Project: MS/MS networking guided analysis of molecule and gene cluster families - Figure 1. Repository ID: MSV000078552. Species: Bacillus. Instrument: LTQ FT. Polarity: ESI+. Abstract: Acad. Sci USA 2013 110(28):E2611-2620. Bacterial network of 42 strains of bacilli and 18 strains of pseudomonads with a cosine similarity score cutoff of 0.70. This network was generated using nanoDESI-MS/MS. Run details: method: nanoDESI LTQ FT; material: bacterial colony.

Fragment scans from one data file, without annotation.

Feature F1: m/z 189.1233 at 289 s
 Product m/z    intensity
-------------------------
     112.114           95
     113.080            5
     129.037          100
     130.162           16
     154.058           23
     171.066            8
     172.085          100
     173.206            9

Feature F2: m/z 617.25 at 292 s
 Product m/z    intensity
-------------------------
     369.073           19
     410.110           42
     431.024           89
     432.097           19
     501.223           21
     557.220           61
     572.216           42
     598.124          100
     599.168           65
     600.112           57

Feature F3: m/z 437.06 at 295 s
 Product m/z    intensity
-------------------------
     246.100           22
     248.003          100
     249.107           24
     262.101           99
     289.048           37
     345.989           29
     393.153           20
     418.197           62
     419.216           65
     420.161           29

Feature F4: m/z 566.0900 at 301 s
 Product m/z    intensity
-------------------------
     403.092           18
     420.129           18
     467.032           21
     482.160           18
     520.958           21
     522.330           18
     535.319           28
     547.168           91
     548.134          100
     549.116           47

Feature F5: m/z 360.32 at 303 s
 Product m/z    intensity
-------------------------
     194.093           17
     212.861          100
     244.193            9
     245.974            9
     276.067            8
     292.159           18
     300.254            9
     341.181           56
     342.212           50
     343.210           19

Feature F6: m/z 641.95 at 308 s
 Product m/z    intensity
-------------------------
     265.021           25
     414.895           25
     418.131           22
     430.928           58
     455.989           22
     581.023           26
     597.321           26
     623.069           97
     624.217          100
     625.248           31

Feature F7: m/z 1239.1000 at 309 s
 Product m/z    intensity
-------------------------
    1015.358           39
    1090.706           40
    1117.223           55
    1147.716           42
    1151.088           49
    1177.315           42
    1207.216           90
    1209.163           39
    1219.083           60
    1220.141          100

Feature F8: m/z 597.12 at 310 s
 Product m/z    intensity
-------------------------
     384.134           18
     386.061           17
     390.220           17
     400.101           21
     496.134           24
     498.125           31
     552.157           23
     578.085          100
     579.095           93
     580.033           56

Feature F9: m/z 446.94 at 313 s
 Product m/z    intensity
-------------------------
     224.104            9
     261.937          100
     263.002            3
     363.073            5
     428.241            8
     429.384           14
     430.095           23

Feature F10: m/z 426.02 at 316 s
 Product m/z    intensity
-------------------------
     140.056           10
     156.113           11
     245.260           10
     246.051          100
     264.151            7
     265.136           11
     308.203            7
     345.135            7
     407.214           13
     408.247           12

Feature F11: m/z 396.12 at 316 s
 Product m/z    intensity
-------------------------
     248.080           19
     249.077          100
     262.083           16
     266.179            9
     267.119           39
     336.214           10
     352.190            9
     377.131           24
     378.174           96
     379.134           40

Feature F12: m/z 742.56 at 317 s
 Product m/z    intensity
-------------------------
     400.029           29
     460.332           18
     554.106           19
     557.140           19
     595.183           28
     639.347           22
     708.080           15
     723.402           31
     724.421          100
     725.387           21
